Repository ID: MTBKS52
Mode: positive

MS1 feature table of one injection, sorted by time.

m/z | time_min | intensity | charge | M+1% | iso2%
127.028 | 0.72 | 3.2e1 | - | - | -
681.837 | 0.72 | 3.2e1 | - | - | -
530.879 | 0.72 | 3.0e1 | - | - | -
839.858 | 0.72 | 2.8e1 | - | - | -
469.918 | 0.72 | 2.3e1 | - | - | -
336.925 | 0.72 | 2.3e1 | - | - | -
942.325 | 0.72 | 2.1e1 | - | - | -
1057.782 | 0.72 | 2.0e1 | - | - | -
496.917 | 0.73 | 7.8e1 | - | - | -
726.875 | 0.73 | 6.4e1 | - | - | -
123.044 | 0.73 | 5.1e1 | - | - | -
245.024 | 0.73 | 4.7e1 | - | - | -
256.944 | 0.73 | 4.5e1 | - | - | -
131.041 | 0.73 | 4.3e1 | - | - | -
244.876 | 0.73 | 3.6e1 | - | - | -
224.912 | 0.73 | 2.9e1 | - | - | -
446.840 | 0.73 | 2.9e1 | - | - | -
856.849 | 0.73 | 1.7e1 | - | - | -
483.857 | 0.74 | 4.9e1 | - | - | -
152.039 | 0.74 | 3.3e1 | - | - | -
482.859 | 0.74 | 3.1e1 | - | - | -
444.801 | 0.79 | 6.9e1 | - | - | -
1040.493 | 0.80 | 5.8e1 | - | - | -
105.115 | 0.84 | 9.0e1 | - | - | -
133.064 | 0.84 | 8.2e1 | - | - | -
116.039 | 0.84 | 3.3e1 | - | - | -
134.049 | 0.85 | 7.2e1 | - | - | -
343.101 | 0.85 | 2.6e1 | - | - | -
120.069 | 0.85 | 6.7e1 | - | - | -
299.000 | 0.85 | 5.5e1 | - | - | -
187.031 | 0.85 | 4.1e1 | - | - | -
176.893 | 0.85 | 3.0e1 | - | - | -
252.978 | 0.86 | 6.8e1 | - | - | -
203.056 | 0.87 | 5.8e1 | - | - | -
177.065 | 0.87 | 4.8e1 | - | - | -
513.132 | 0.89 | 3.9e1 | - | - | -
163.064 | 0.92 | 8.7e1 | - | - | -
204.090 | 0.92 | 2.9e1 | - | - | -
289.097 | 0.93 | 8.7e1 | - | - | -
332.145 | 0.93 | 8.2e1 | - | - | -
219.102 | 0.93 | 7.8e1 | - | - | -
322.092 | 0.93 | 7.8e1 | - | - | -
523.195 | 0.93 | 7.6e1 | - | - | -
618.239 | 0.93 | 6.5e1 | - | - | -
527.164 | 0.93 | 5.4e1 | - | - | -
462.194 | 0.93 | 5.1e1 | - | - | -
115.042 | 0.93 | 4.6e1 | - | - | -
526.162 | 0.93 | 4.4e1 | - | - | -
1021.338 | 0.93 | 4.1e1 | - | - | -
187.109 | 0.93 | 3.4e1 | - | - | -
189.041 | 0.93 | 3.3e1 | - | - | -
643.177 | 0.94 | 8.5e1 | - | - | -
673.177 | 0.94 | 8.1e1 | - | - | -
174.081 | 0.94 | 7.6e1 | - | - | -
475.185 | 0.94 | 7.0e1 | - | - | -
1067.334 | 0.94 | 5.9e1 | - | - | -
525.670 | 0.94 | 5.6e1 | - | - | -
134.048 | 0.94 | 5.3e1 | - | - | -
451.059 | 0.94 | 4.3e1 | - | - | -
308.098 | 0.94 | 4.3e1 | - | - | -
448.175 | 0.94 | 3.6e1 | - | - | -
455.118 | 0.95 | 4.9e1 | - | - | -
354.111 | 0.95 | 4.9e1 | - | - | -
558.100 | 0.95 | 3.8e1 | - | - | -
382.488 | 0.95 | 3.1e1 | - | - | -
837.138 | 0.95 | 2.9e1 | - | - | -
351.077 | 0.95 | 2.4e1 | - | - | -
414.052 | 0.95 | 2.1e1 | - | - | -
797.154 | 0.96 | 8.6e1 | - | - | -
229.155 | 0.96 | 7.2e1 | - | - | -
185.010 | 0.96 | 7.0e1 | - | - | -
805.199 | 0.96 | 6.3e1 | - | - | -
776.123 | 0.96 | 3.6e1 | - | - | -
585.115 | 0.97 | 7.7e1 | - | - | -
519.018 | 0.97 | 3.3e1 | - | - | -
241.160 | 0.97 | 3.3e1 | - | - | -
569.136 | 0.98 | 7.1e1 | - | - | -
169.015 | 0.98 | 7.1e1 | - | - | -
625.080 | 0.98 | 3.9e1 | - | - | -
519.008 | 0.98 | 2.8e1 | - | - | -
174.892 | 0.98 | 2.6e1 | - | - | -
243.998 | 0.99 | 7.8e1 | - | - | -
416.890 | 0.99 | 2.6e1 | - | - | -
222.945 | 1.00 | 2.8e1 | - | - | -
141.024 | 1.00 | 1.9e1 | - | - | -
212.844 | 1.00 | 1.7e1 | - | - | -
291.022 | 1.01 | 2.0e1 | - | - | -
264.025 | 1.01 | 4.4e1 | - | - | -
499.126 | 1.02 | 5.1e1 | - | - | -
1239.187 | 1.02 | 2.4e1 | - | - | -
836.142 | 1.02 | 1.9e1 | - | - | -
576.083 | 1.02 | 1.7e1 | - | - | -
739.176 | 1.04 | 2.9e1 | - | - | -
138.062 | 1.04 | 2.6e1 | - | - | -
145.056 | 1.04 | 2.1e1 | - | - | -
861.135 | 1.04 | 1.9e1 | - | - | -
275.995 | 1.05 | 3.8e1 | - | - | -
495.034 | 1.05 | 3.0e1 | - | - | -
837.153 | 1.05 | 2.5e1 | - | - | -
305.136 | 1.05 | 1.9e1 | - | - | -
105.114 | 1.05 | 1.8e1 | - | - | -
279.051 | 1.06 | 3.4e1 | - | - | -
836.121 | 1.06 | 1.7e1 | - | - | -
366.114 | 1.07 | 3.1e1 | - | - | -
325.128 | 1.07 | 2.5e1 | - | - | -
561.058 | 1.07 | 1.9e1 | - | - | -
396.042 | 1.08 | 4.1e1 | - | - | -
265.026 | 1.11 | 4.8e1 | - | - | -
189.045 | 1.11 | 2.7e1 | - | - | -
277.035 | 1.12 | 8.2e1 | - | - | -
517.016 | 1.12 | 4.5e1 | - | - | -
210.938 | 1.12 | 2.3e1 | - | - | -
476.164 | 1.12 | 2.2e1 | - | - | -
189.042 | 1.14 | 2.7e1 | - | - | -
321.966 | 1.14 | 2.3e1 | - | - | -
277.976 | 1.15 | 6.0e1 | - | - | -
123.045 | 1.16 | 3.3e1 | - | - | -
305.146 | 1.16 | 1.7e1 | - | - | -
276.129 | 1.17 | 3.1e1 | - | - | -
139.006 | 1.20 | 4.5e1 | - | - | -
148.062 | 1.21 | 7.2e1 | - | - | -
150.066 | 1.21 | 2.0e1 | - | - | -
363.004 | 1.22 | 4.5e1 | - | - | -
243.002 | 1.23 | 2.8e1 | - | - | -
230.999 | 1.23 | 5.0e1 | - | - | -
165.059 | 1.23 | 3.0e1 | - | - | -
314.083 | 1.23 | 2.0e1 | - | - | -
365.113 | 1.24 | 4.4e1 | - | - | -
275.995 | 1.24 | 3.5e1 | - | - | -
263.960 | 1.25 | 1.7e1 | - | - | -
588.063 | 1.26 | 2.5e1 | - | - | -
141.960 | 1.26 | 2.1e1 | - | - | -
143.036 | 1.26 | 2.0e1 | - | - | -
127.042 | 1.27 | 3.9e1 | - | - | -
276.000 | 1.28 | 2.9e1 | - | - | -
588.074 | 1.29 | 1.9e1 | - | - | -
101.022 | 1.29 | 1.8e1 | - | - | -
147.080 | 1.29 | 3.5e1 | - | - | -
514.140 | 1.30 | 5.9e1 | - | - | -
152.059 | 1.31 | 6.6e1 | - | - | -
543.127 | 1.31 | 6.6e1 | - | - | -
460.203 | 1.32 | 6.0e1 | - | - | -
112.054 | 1.32 | 5.8e1 | - | - | -
350.078 | 1.32 | 4.1e1 | - | - | -
189.042 | 1.32 | 2.6e1 | - | - | -
146.094 | 1.33 | 8.5e1 | - | - | -
377.060 | 1.33 | 1.7e1 | - | - | -
136.064 | 1.34 | 5.5e1 | - | - | -
393.982 | 1.34 | 3.9e1 | - | - | -
263.020 | 1.36 | 6.8e1 | - | - | -
230.994 | 1.36 | 4.3e1 | - | - | -
111.008 | 1.36 | 2.1e1 | - | - | -
158.970 | 1.36 | 1.8e1 | - | - | -
113.968 | 1.36 | 1.7e1 | - | - | -
134.048 | 1.37 | 1.7e1 | - | - | -
383.075 | 1.38 | 2.1e1 | - | - | -
408.003 | 1.39 | 1.7e1 | - | - | -
102.095 | 1.40 | 2.2e1 | - | - | -
152.063 | 1.40 | 1.8e1 | - | - | -
141.965 | 1.40 | 2.1e1 | - | - | -
419.975 | 1.42 | 2.5e1 | - | - | -
465.989 | 1.42 | 2.4e1 | - | - | -
104.055 | 1.43 | 4.8e1 | - | - | -
348.073 | 1.44 | 6.4e1 | - | - | -
134.042 | 1.44 | 2.0e1 | - | - | -
348.078 | 1.45 | 7.5e1 | - | - | -
277.039 | 1.47 | 6.0e1 | - | - | -
170.021 | 1.48 | 3.7e1 | - | - | -
263.965 | 1.48 | 2.5e1 | - | - | -
115.041 | 1.48 | 1.9e1 | - | - | -
227.021 | 1.49 | 8.4e1 | - | - | -
405.994 | 1.49 | 6.1e1 | - | - | -
244.997 | 1.49 | 4.1e1 | - | - | -
123.010 | 1.49 | 3.7e1 | - | - | -
187.024 | 1.49 | 3.5e1 | - | - | -
431.040 | 1.49 | 3.3e1 | - | - | -
452.993 | 1.49 | 3.1e1 | - | - | -
125.025 | 1.50 | 8.2e1 | - | - | -
222.068 | 1.50 | 7.5e1 | - | - | -
247.133 | 1.50 | 5.5e1 | - | - | -
130.053 | 1.50 | 4.2e1 | - | - | -
391.991 | 1.51 | 4.2e1 | - | - | -
147.032 | 1.51 | 6.3e1 | - | - | -
215.022 | 1.51 | 5.9e1 | - | - | -
175.025 | 1.51 | 5.8e1 | - | - | -
189.125 | 1.51 | 4.2e1 | - | - | -
187.114 | 1.51 | 2.7e1 | - | - | -
193.037 | 1.51 | 2.6e1 | - | - | -
338.195 | 1.51 | 2.1e1 | - | - | -
157.016 | 1.52 | 8.7e1 | - | - | -
673.191 | 1.52 | 8.3e1 | 1 | 43 | -
335.953 | 1.52 | 3.2e1 | - | - | -
589.071 | 1.52 | 2.7e1 | - | - | -
248.035 | 1.52 | 2.5e1 | - | - | -
442.007 | 1.52 | 1.7e1 | - | - | -
287.980 | 1.53 | 2.3e1 | - | - | -
175.118 | 1.53 | 2.0e1 | - | - | -
189.045 | 1.53 | 1.9e1 | - | - | -
229.158 | 1.55 | 8.0e1 | 1 | 15 | -
346.134 | 1.55 | 1.7e1 | - | - | -
246.150 | 1.56 | 1.8e1 | - | - | -
130.052 | 1.62 | 5.7e1 | - | - | -
129.023 | 1.64 | 2.8e1 | - | - | -
158.967 | 1.65 | 3.2e1 | - | - | -
643.192 | 1.68 | 1.8e1 | - | - | -
128.955 | 1.71 | 2.7e1 | - | - | -
141.963 | 1.72 | 5.1e1 | - | - | -
130.971 | 1.73 | 2.0e1 | - | - | -
348.078 | 1.77 | 5.0e1 | - | - | -
121.071 | 1.77 | 2.1e1 | - | - | -
104.111 | 1.78 | 2.1e1 | - | - | -
158.965 | 1.78 | 3.8e1 | - | - | -
121.065 | 1.79 | 3.4e1 | - | - | -
139.006 | 1.79 | 2.1e1 | - | - | -
313.580 | 1.80 | 2.6e1 | - | - | -
514.136 | 1.81 | 7.8e1 | - | - | -
696.092 | 1.81 | 5.6e1 | - | - | -
409.090 | 1.81 | 1.8e1 | - | - | -
538.143 | 1.82 | 4.7e1 | - | - | -
104.109 | 1.82 | 1.7e1 | - | - | -
816.275 | 1.84 | 2.1e1 | - | - | -
229.157 | 1.84 | 8.9e1 | - | - | -
113.036 | 1.84 | 8.8e1 | - | - | -
416.027 | 1.84 | 4.0e1 | - | - | -
229.161 | 1.85 | 8.7e1 | - | - | -
290.983 | 1.86 | 3.2e1 | - | - | -
119.049 | 1.87 | 4.5e1 | - | - | -
166.064 | 1.88 | 7.7e1 | - | - | -
269.168 | 1.88 | 6.4e1 | - | - | -
355.084 | 1.88 | 6.4e1 | - | - | -
219.138 | 1.88 | 4.1e1 | - | - | -
213.984 | 1.88 | 2.7e1 | - | - | -
269.165 | 1.89 | 8.1e1 | - | - | -
538.133 | 1.89 | 3.6e1 | - | - | -
298.571 | 1.89 | 2.9e1 | - | - | -
471.054 | 1.89 | 1.8e1 | - | - | -
152.060 | 1.89 | 8.4e1 | - | - | -
241.159 | 1.89 | 7.0e1 | - | - | -
169.014 | 1.93 | 4.9e1 | - | - | -
260.165 | 1.95 | 4.9e1 | - | - | -
158.967 | 1.96 | 3.5e1 | - | - | -
121.065 | 1.96 | 2.4e1 | - | - | -
247.134 | 1.98 | 4.6e1 | - | - | -
241.163 | 2.00 | 5.5e1 | - | - | -
311.126 | 2.00 | 2.8e1 | - | - | -
233.152 | 2.01 | 4.5e1 | - | - | -
128.957 | 2.01 | 2.3e1 | - | - | -
116.074 | 2.03 | 4.9e1 | - | - | -
258.150 | 2.03 | 4.3e1 | - | - | -
474.231 | 2.03 | 3.3e1 | - | - | -
133.109 | 2.05 | 8.3e1 | - | - | -
288.204 | 2.05 | 2.6e1 | - | - | -
141.965 | 2.08 | 5.2e1 | - | - | -
261.155 | 2.09 | 4.5e1 | - | - | -
239.106 | 2.09 | 3.4e1 | - | - | -
130.970 | 2.11 | 3.1e1 | - | - | -
153.023 | 2.12 | 2.1e1 | - | - | -
251.112 | 2.12 | 2.0e1 | - | - | -
171.033 | 2.13 | 4.2e1 | - | - | -
241.163 | 2.14 | 2.5e1 | - | - | -
203.146 | 2.16 | 3.6e1 | - | - | -
333.181 | 2.16 | 1.8e1 | - | - | -
230.167 | 2.16 | 2.3e1 | - | - | -
145.053 | 2.18 | 2.3e1 | - | - | -
102.093 | 2.18 | 2.3e1 | - | - | -
186.958 | 2.18 | 2.0e1 | - | - | -
568.143 | 2.19 | 9.0e1 | - | - | -
481.117 | 2.20 | 4.8e1 | - | - | -
569.154 | 2.21 | 3.2e1 | - | - | -
221.095 | 2.21 | 2.5e1 | - | - | -
130.967 | 2.22 | 3.4e1 | - | - | -
203.144 | 2.27 | 8.5e1 | - | - | -
335.133 | 2.27 | 3.9e1 | - | - | -
323.068 | 2.27 | 2.1e1 | - | - | -
166.084 | 2.29 | 2.3e1 | - | - | -
356.032 | 2.31 | 3.1e1 | - | - | -
141.057 | 2.31 | 1.9e1 | - | - | -
189.125 | 2.33 | 7.3e1 | - | - | -
283.131 | 2.33 | 6.2e1 | - | - | -
186.958 | 2.33 | 2.2e1 | - | - | -
179.051 | 2.37 | 5.3e1 | - | - | -
314.189 | 2.37 | 2.1e1 | - | - | -
215.142 | 2.38 | 3.8e1 | - | - | -
162.026 | 2.38 | 3.1e1 | - | - | -
217.158 | 2.39 | 8.2e1 | - | - | -
141.963 | 2.39 | 5.5e1 | - | - | -
321.101 | 2.42 | 5.7e1 | - | - | -
535.151 | 2.42 | 3.0e1 | - | - | -
121.086 | 2.42 | 2.7e1 | - | - | -
260.204 | 2.44 | 1.7e1 | - | - | -
158.965 | 2.44 | 6.4e1 | - | - | -
187.064 | 2.44 | 3.0e1 | - | - | -
113.966 | 2.45 | 5.5e1 | - | - | -
215.141 | 2.46 | 2.6e1 | - | - | -
286.183 | 2.49 | 6.1e1 | - | - | -
279.113 | 2.51 | 4.3e1 | - | - | -
149.065 | 2.55 | 5.4e1 | - | - | -
107.053 | 2.55 | 4.1e1 | - | - | -
103.056 | 2.55 | 6.7e1 | - | - | -
452.181 | 2.56 | 4.2e1 | - | - | -
188.041 | 2.56 | 2.4e1 | - | - | -
745.384 | 2.57 | 4.9e1 | - | - | -
137.063 | 2.58 | 6.4e1 | - | - | -
128.956 | 2.58 | 3.4e1 | - | - | -
379.163 | 2.59 | 2.4e1 | - | - | -
344.093 | 2.60 | 5.9e1 | - | - | -
113.969 | 2.60 | 5.4e1 | - | - | -
311.130 | 2.60 | 4.8e1 | - | - | -
186.962 | 2.60 | 2.1e1 | - | - | -
434.171 | 2.60 | 8.9e1 | - | - | -
368.108 | 2.61 | 7.8e1 | - | - | -
359.236 | 2.63 | 2.4e1 | - | - | -
370.005 | 2.64 | 6.6e1 | - | - | -
385.121 | 2.64 | 4.6e1 | - | - | -
422.174 | 2.64 | 3.6e1 | - | - | -
137.024 | 2.64 | 2.5e1 | - | - | -
203.144 | 2.66 | 8.0e1 | - | - | -
155.037 | 2.66 | 5.4e1 | - | - | -
261.048 | 2.66 | 4.5e1 | - | - | -
227.112 | 2.66 | 2.9e1 | - | - | -
195.132 | 2.66 | 2.7e1 | - | - | -
171.064 | 2.67 | 2.2e1 | - | - | -
433.209 | 2.69 | 1.7e1 | - | - | -
102.095 | 2.70 | 1.8e1 | - | - | -
308.098 | 2.71 | 8.5e1 | - | - | -
422.173 | 2.71 | 3.3e1 | - | - | -
405.159 | 2.71 | 2.4e1 | - | - | -
173.129 | 2.72 | 3.2e1 | - | - | -
132.103 | 2.72 | 1.8e1 | - | - | -
290.175 | 2.73 | 3.0e1 | - | - | -
279.140 | 2.74 | 6.5e1 | - | - | -
360.222 | 2.74 | 2.6e1 | - | - | -
171.036 | 2.76 | 2.2e1 | - | - | -
186.962 | 2.77 | 2.5e1 | - | - | -
158.085 | 2.77 | 1.9e1 | - | - | -
331.008 | 2.77 | 2.1e1 | - | - | -
516.244 | 2.78 | 4.1e1 | - | - | -
322.216 | 2.79 | 4.2e1 | 1 | 32 | -
346.198 | 2.83 | 2.9e1 | - | - | -
143.123 | 2.87 | 1.9e1 | - | - | -
816.428 | 2.88 | 1.7e1 | - | - | -
360.224 | 2.90 | 4.3e1 | - | - | -
243.136 | 2.93 | 7.7e1 | - | - | -
128.954 | 2.93 | 3.5e1 | - | - | -
328.206 | 2.93 | 1.7e1 | - | - | -
332.229 | 2.94 | 2.8e1 | - | - | -
213.169 | 2.94 | 2.0e1 | - | - | -
229.158 | 2.96 | 4.2e1 | - | - | -
102.095 | 2.96 | 2.2e1 | - | - | -
128.956 | 2.97 | 4.2e1 | - | - | -
113.967 | 2.99 | 6.0e1 | - | - | -
111.022 | 3.00 | 2.1e1 | - | - | -
130.970 | 3.02 | 4.1e1 | - | - | -
130.973 | 3.04 | 3.1e1 | - | - | -
253.125 | 3.08 | 7.1e1 | - | - | -
130.972 | 3.15 | 3.6e1 | - | - | -
146.061 | 3.19 | 5.1e1 | - | - | -
206.105 | 3.20 | 7.2e1 | - | - | -
263.151 | 3.20 | 4.0e1 | - | - | -
192.071 | 3.20 | 3.6e1 | - | - | -
420.155 | 3.21 | 3.8e1 | - | - | -
209.097 | 3.21 | 2.8e1 | - | - | -
830.136 | 3.21 | 2.5e1 | - | - | -
353.099 | 3.22 | 9.0e1 | - | - | -
406.144 | 3.22 | 7.8e1 | - | - | -
249.079 | 3.22 | 7.2e1 | - | - | -
483.052 | 3.22 | 6.4e1 | - | - | -
443.039 | 3.22 | 3.2e1 | - | - | -
165.059 | 3.22 | 3.2e1 | - | - | -
140.049 | 3.22 | 2.4e1 | - | - | -
295.175 | 3.23 | 5.2e1 | - | - | -
267.139 | 3.24 | 5.5e1 | - | - | -
177.055 | 3.24 | 2.6e1 | - | - | -
600.176 | 3.24 | 1.9e1 | - | - | -
115.080 | 3.24 | 1.9e1 | - | - | -
562.252 | 3.26 | 7.5e1 | - | - | -
599.165 | 3.26 | 4.4e1 | - | - | -
113.968 | 3.27 | 5.8e1 | - | - | -
128.954 | 3.30 | 3.6e1 | - | - | -
186.963 | 3.30 | 2.2e1 | - | - | -
302.211 | 3.30 | 1.7e1 | - | - | -
338.090 | 3.31 | 6.6e1 | - | - | -
419.122 | 3.31 | 6.1e1 | - | - | -
170.059 | 3.31 | 3.3e1 | - | - | -
213.077 | 3.31 | 2.5e1 | - | - | -
513.060 | 3.32 | 4.2e1 | - | - | -
195.071 | 3.32 | 3.9e1 | - | - | -
209.161 | 3.34 | 3.5e1 | - | - | -
727.220 | 3.34 | 2.9e1 | - | - | -
263.146 | 3.36 | 5.2e1 | - | - | -
573.247 | 3.36 | 1.7e1 | - | - | -
744.201 | 3.37 | 1.8e1 | - | - | -
190.052 | 3.37 | 2.7e1 | - | - | -
321.120 | 3.37 | 2.2e1 | - | - | -
551.930 | 3.40 | 3.8e1 | 3 | 98 | -
600.184 | 3.40 | 3.2e1 | - | - | -
341.145 | 3.41 | 2.8e1 | - | - | -
295.173 | 3.41 | 2.6e1 | - | - | -
568.127 | 3.41 | 1.7e1 | - | - | -
147.049 | 3.42 | 2.4e1 | - | - | -
